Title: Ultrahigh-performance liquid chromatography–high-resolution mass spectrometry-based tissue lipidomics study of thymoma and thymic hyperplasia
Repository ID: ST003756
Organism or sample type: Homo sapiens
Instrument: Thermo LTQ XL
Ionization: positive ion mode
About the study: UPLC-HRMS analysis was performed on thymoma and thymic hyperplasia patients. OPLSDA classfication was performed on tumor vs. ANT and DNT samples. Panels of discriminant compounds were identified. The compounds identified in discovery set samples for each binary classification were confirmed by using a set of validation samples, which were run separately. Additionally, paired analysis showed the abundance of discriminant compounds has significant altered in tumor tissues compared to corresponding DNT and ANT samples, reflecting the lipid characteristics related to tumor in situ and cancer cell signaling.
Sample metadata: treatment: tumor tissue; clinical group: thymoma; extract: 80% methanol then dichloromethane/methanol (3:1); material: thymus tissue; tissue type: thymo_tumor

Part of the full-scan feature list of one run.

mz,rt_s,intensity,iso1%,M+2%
712.528,325,1.2e4,45,-
806.710,325,1.1e4,-,-
116.143,326,4.0e4,-,-
738.544,326,1.3e4,60,-
100.288,327,2.8e4,-,-
756.502,327,1.4e4,-,-
782.636,328,3.5e4,53,-
782.446,328,1.6e4,-,-
782.693,328,1.5e4,-,-
783.516,328,1.4e4,-,-
429.549,328,1.2e4,-,-
811.602,329,3.3e4,-,-
783.535,330,3.5e4,37,-
195.645,330,2.3e4,-,-
273.254,330,1.5e4,-,-
195.896,330,1.2e4,-,-
174.160,331,8.6e4,5,-
782.489,332,2.1e4,-,-
785.598,332,1.9e4,-,-
122.096,332,1.9e4,-,-
200.001,332,1.8e4,-,-
664.527,332,1.2e4,56,-
782.626,333,3.6e4,-,-
782.514,333,3.2e4,-,-
782.679,333,2.0e4,38,-
782.459,333,1.8e4,-,-
784.603,333,1.3e4,-,-
810.598,334,6.6e4,-,-
782.642,334,3.9e4,34,-
782.504,334,3.5e4,52,-
782.656,334,2.6e4,50,-
783.641,334,1.8e4,-,-
782.421,334,1.2e4,-,-
782.539,335,7.8e4,-,-
816.589,335,4.4e4,49,14
832.657,335,1.6e4,-,-
187.126,335,1.4e4,-,-
782.616,335,6.1e4,-,-
832.551,335,4.1e4,52,-
832.629,335,3.3e4,17,-
833.632,335,1.7e4,-,-
832.526,335,1.2e4,-,-
852.558,336,5.6e4,-,-
832.615,336,3.8e4,55,-
228.196,336,3.1e4,-,-
436.341,336,2.8e4,-,-
198.130,336,2.7e4,-,-
238.144,336,2.7e4,-,-
832.536,336,1.6e4,-,-
708.553,336,1.4e4,-,-
130.159,337,2.1e4,-,-
832.513,337,1.4e4,-,-
200.004,338,1.6e4,-,-
807.541,338,1.4e4,-,-
624.417,338,1.3e4,48,-
832.646,338,1.2e4,-,-
771.564,338,1.2e4,-,-
832.666,338,1.2e4,63,-
788.542,339,3.8e4,52,-
103.123,339,3.1e4,-,-
853.562,339,2.4e4,-,-
125.107,339,2.0e4,-,-
714.543,339,1.8e4,43,-
104.070,339,1.1e4,-,-
198.132,340,2.1e4,-,-
652.448,340,1.2e4,51,-
536.165,341,1.1e5,29,16
738.507,341,5.8e4,35,-
928.590,341,4.7e4,60,-
113.107,341,2.3e4,-,-
429.377,341,1.4e4,-,-
740.559,342,6.5e4,37,-
756.595,342,1.8e4,-,-
811.530,342,1.7e4,-,-
115.123,343,1.5e4,-,-
427.389,343,1.3e4,-,-
814.557,344,3.3e4,61,-
586.437,346,2.2e4,-,-
757.594,346,1.7e4,-,-
457.436,346,1.7e4,40,-
810.527,346,3.4e4,-,-
382.331,346,2.6e4,-,-
631.496,346,2.3e4,37,-
768.575,346,1.8e4,-,-
834.525,346,1.2e4,-,-
822.600,347,9.1e4,51,13
782.597,347,5.0e4,-,-
198.125,347,2.1e4,-,-
778.537,347,1.7e4,63,-
714.506,347,1.6e4,-,-
189.141,347,1.3e4,-,-
842.589,348,4.4e4,52,-
760.512,348,3.2e4,46,-
836.542,348,1.7e4,-,-
814.536,348,1.4e4,64,-
1192.801,348,1.3e4,64,-
587.442,348,1.2e4,-,-
766.575,349,1.1e5,44,-
772.528,349,5.3e4,51,23
816.573,349,4.3e4,48,13
384.337,349,2.6e4,-,-
384.356,349,2.3e4,21,-
338.329,349,1.5e4,-,-
808.614,350,5.5e4,47,-
198.128,350,3.0e4,-,-
756.595,350,2.7e4,40,-
791.576,350,2.5e4,-,-
756.607,350,2.3e4,47,-
809.554,350,2.3e4,-,-
756.506,350,1.9e4,46,-
730.565,350,1.4e4,-,-
809.640,350,1.2e4,-,-
696.495,351,2.5e4,42,-
782.611,351,2.3e4,-,-
808.524,351,1.9e4,-,-
544.456,351,1.2e4,-,-
808.534,352,1.8e4,49,-
200.004,353,2.4e4,-,-
202.148,354,1.8e4,-,-
201.896,354,1.7e4,35,-
849.618,354,1.6e4,40,-
807.641,354,1.6e4,-,-
764.557,355,6.9e4,54,-
828.549,355,5.5e4,47,-
786.528,355,3.5e4,-,-
201.645,355,2.9e4,-,-
782.538,355,2.7e4,-,-
810.611,355,2.6e4,-,-
844.523,355,1.7e4,57,-
807.628,355,1.6e4,-,-
800.001,355,1.2e4,-,-
715.510,355,1.2e4,-,-
750.564,356,2.7e4,52,-
103.123,356,1.9e4,-,-
790.585,356,1.5e4,-,-
808.696,356,1.3e4,-,-
422.762,356,1.2e4,-,-
806.615,356,7.9e4,61,-
806.650,356,3.6e4,54,-
198.129,356,3.3e4,-,-
848.614,356,3.0e4,-,-
806.504,356,2.9e4,62,35
806.453,356,2.8e4,37,-
806.478,356,2.0e4,62,55
806.421,356,1.5e4,-,-
820.583,357,2.8e4,46,-
718.581,357,1.8e4,-,-
806.736,357,1.5e4,-,-
429.526,357,1.3e4,-,-
905.584,357,1.3e4,-,-
806.545,358,9.8e4,55,-
807.599,358,7.7e4,-,-
806.516,358,3.1e4,-,-
782.548,358,2.4e4,-,-
806.683,358,2.4e4,-,-
806.428,358,1.3e4,-,-
832.654,358,1.3e4,-,-
746.512,359,4.2e4,52,12
806.633,359,3.0e4,-,-
832.515,359,1.3e4,-,-
791.562,360,6.0e4,24,-
369.351,360,5.9e4,29,-
736.584,360,2.4e4,50,-
100.288,361,3.4e4,-,-
854.566,361,2.4e4,40,-
338.332,361,1.4e4,-,-
768.690,361,1.2e4,-,-
833.642,361,1.1e4,-,-
208.149,361,1.1e4,-,-
842.604,362,4.4e4,-,-
555.546,362,1.3e4,-,-
680.481,362,1.3e4,49,-
806.617,363,3.1e4,-,-
884.614,364,4.3e4,-,-
767.687,364,2.1e4,-,-
492.477,364,1.4e4,-,-
756.594,364,1.3e4,-,-
832.666,364,1.3e4,-,-
843.607,365,2.1e4,43,-
791.578,365,2.6e4,-,-
200.008,365,2.2e4,-,-
752.522,365,1.2e4,-,-
718.552,366,1.1e4,-,-
703.724,367,5.1e4,40,-
703.426,367,4.0e4,65,-
790.571,367,2.8e4,-,-
742.534,367,2.4e4,-,-
787.529,367,2.3e4,-,-
704.717,367,1.8e4,-,-
743.577,367,1.1e4,-,-
703.529,368,1.0e5,63,-
703.467,368,4.9e4,42,-
703.683,368,4.1e4,-,-
890.573,368,4.0e4,59,-
706.508,368,3.9e4,37,-
704.464,368,2.5e4,-,-
704.401,368,1.9e4,-,-
703.271,368,1.4e4,-,-
966.451,368,1.3e4,-,-
703.240,368,1.1e4,-,-
792.605,369,3.4e4,-,-
715.551,369,3.4e4,109,-
156.241,369,2.2e4,-,-
704.492,369,1.9e4,-,-
703.906,369,1.4e4,85,-
703.879,369,1.3e4,-,-
704.411,369,1.2e4,96,-
703.173,369,1.1e4,-,-
793.578,370,6.2e4,-,-
175.896,370,5.7e4,14,-
704.516,370,5.6e4,-,-
816.588,370,3.7e4,-,-
200.002,370,3.3e4,-,-
722.546,370,3.3e4,96,-
176.022,370,2.9e4,-,-
707.567,370,2.8e4,-,-
703.304,370,2.7e4,89,-
728.518,370,2.5e4,-,-
176.147,370,2.4e4,-,-
703.840,370,2.4e4,64,-
704.390,370,2.3e4,-,-
703.794,370,2.3e4,55,30
703.925,370,2.2e4,74,-
1067.337,370,2.1e4,88,-
705.395,370,2.0e4,-,-
703.969,370,2.0e4,127,-
703.326,370,1.9e4,105,-
806.546,370,1.9e4,-,-
703.231,370,1.7e4,69,53
703.209,370,1.6e4,48,-
703.199,370,1.5e4,-,-
768.577,370,1.5e4,-,-
703.915,370,1.5e4,110,-
703.990,370,1.4e4,71,-
890.592,370,1.3e4,-,-
714.553,370,1.3e4,60,-
709.028,370,1.2e4,-,-
704.856,370,1.2e4,-,-
704.627,371,6.0e4,26,-
773.537,371,5.7e4,37,22
703.313,371,2.7e4,84,-
703.291,371,2.3e4,103,-
703.857,371,2.2e4,56,-
703.787,371,2.1e4,81,-
703.870,371,1.8e4,82,-
703.935,371,1.5e4,138,-
703.899,371,1.3e4,87,-
176.637,371,1.2e4,-,-
703.029,371,1.2e4,-,-
708.557,372,4.5e4,-,-
703.446,372,3.7e4,50,-
685.565,372,3.5e4,46,-
703.733,372,3.1e4,46,33
703.698,372,3.0e4,50,-
903.593,372,2.1e4,-,-
752.557,372,1.6e4,-,-
702.576,372,1.3e4,-,-
704.001,372,1.3e4,-,-
703.958,372,1.3e4,-,-
703.281,372,1.2e4,-,-
704.311,372,1.1e4,95,-
703.645,373,9.5e4,37,18
703.502,373,7.5e4,46,13
703.809,373,2.7e4,-,-
794.588,373,2.7e4,-,-
703.773,373,2.4e4,71,-
371.264,373,2.1e4,-,-
817.591,373,1.9e4,-,-
703.890,373,1.6e4,-,-
706.022,373,1.1e4,-,-
771.549,373,1.1e4,-,-
703.667,374,7.0e4,28,-
703.486,374,6.1e4,45,-
704.126,374,1.3e4,143,-
729.522,374,1.2e4,-,-
703.661,374,5.1e4,65,33
703.410,374,3.3e4,46,-
703.400,374,2.9e4,-,-
703.350,374,2.3e4,200,-
888.593,374,2.1e4,-,-
704.753,374,1.8e4,-,-
1194.836,374,1.5e4,-,-
798.542,374,1.2e4,61,-
704.008,374,1.2e4,110,-
706.560,375,5.9e4,-,-
706.515,375,4.6e4,-,-
704.448,375,2.1e4,-,-
704.618,376,7.7e4,-,-
754.536,376,1.6e4,-,-
812.611,376,1.1e4,-,-
704.525,377,3.1e4,-,-
703.653,377,2.9e4,-,-
717.572,377,1.7e4,-,-
816.573,377,1.6e4,-,-
812.542,378,3.6e4,51,-
185.377,378,2.4e4,-,-
889.598,378,1.7e4,-,-
782.396,379,5.8e4,46,-
730.594,379,2.7e4,-,-
782.282,380,4.1e4,-,-
783.662,380,3.7e4,-,-
783.697,380,3.5e4,-,-
782.253,380,3.4e4,-,-
782.850,380,3.2e4,57,-
716.567,380,2.9e4,-,-
783.388,380,2.7e4,133,-
782.900,380,2.6e4,104,-
734.578,380,2.4e4,-,-
782.215,380,2.4e4,-,-
802.544,380,1.4e4,-,-
185.492,380,1.2e4,-,-
804.549,381,1.1e5,51,-
782.387,381,6.9e4,89,-
783.712,381,4.2e4,-,-
782.231,381,3.3e4,-,-
782.861,381,3.0e4,-,-
782.919,381,2.9e4,-,-
782.196,381,2.7e4,-,-
783.793,381,2.2e4,80,-
784.760,381,2.1e4,70,-
755.555,381,1.9e4,-,-
782.928,381,1.7e4,109,-
732.606,381,1.7e4,-,-
729.590,382,7.2e4,-,-
782.171,382,4.2e4,-,-
782.320,382,4.1e4,143,-
819.606,382,3.6e4,50,-
782.987,382,3.5e4,-,-
782.816,382,3.4e4,-,-
793.560,382,2.8e4,84,-
783.400,382,2.5e4,147,-
782.942,382,2.4e4,-,-
782.965,382,2.3e4,83,-
784.740,382,2.1e4,-,-
785.442,382,1.5e4,100,-
780.577,382,1.2e4,-,-
195.645,382,1.1e5,18,-
195.770,382,5.4e4,-,-
783.703,382,5.1e4,50,-
783.692,382,4.8e4,54,-
783.768,382,3.9e4,-,-
783.722,382,3.8e4,-,-
782.262,382,3.7e4,51,-
782.304,382,3.4e4,109,-
782.875,382,3.1e4,66,-
782.164,382,2.9e4,-,-
174.018,382,2.7e4,-,-
785.328,382,1.9e4,-,-
776.254,382,1.9e4,-,-
776.623,382,1.9e4,-,-
785.212,382,1.8e4,-,-
785.425,382,1.4e4,106,-
283.742,383,1.0e5,-,-
783.484,383,6.6e4,31,-
195.896,383,5.1e4,-,-
782.328,383,4.3e4,68,-
820.523,383,3.7e4,-,-
782.886,383,3.6e4,-,-
782.207,383,3.5e4,-,-
783.748,383,3.4e4,-,-
429.534,383,3.3e4,-,-
783.828,383,3.3e4,-,-
782.270,383,3.2e4,144,-
782.245,383,3.0e4,-,-
800.012,383,2.9e4,-,-
782.221,383,2.8e4,-,-
783.776,383,2.7e4,-,-
801.541,383,2.7e4,77,-
782.237,383,2.6e4,-,-
782.126,383,2.6e4,-,-
782.955,383,2.5e4,-,-
783.853,383,2.4e4,-,-
788.968,383,2.4e4,-,-
866.519,383,2.0e4,-,-
783.975,383,1.9e4,108,-
785.052,383,1.9e4,73,-
788.591,383,1.9e4,-,-
785.022,383,1.7e4,-,-
283.839,383,1.6e4,-,-
623.478,383,1.4e4,-,-
783.187,383,1.3e4,-,-
722.512,384,9.7e4,45,-
200.007,384,5.5e4,-,-
782.312,384,5.1e4,73,-
782.336,384,5.0e4,59,-
783.844,384,3.9e4,-,-
783.740,384,3.4e4,-,-
783.821,384,2.8e4,-,-
781.574,384,2.7e4,-,-
782.134,384,2.6e4,75,-
783.807,384,2.6e4,-,-
818.603,385,7.8e4,-,-
782.436,385,7.7e4,-,-
782.295,385,3.4e4,134,-
782.932,385,2.9e4,128,-
783.419,385,2.9e4,114,-
898.537,385,2.8e4,-,-
782.866,385,2.5e4,-,-
783.102,385,2.3e4,156,-
198.123,386,7.0e4,-,-
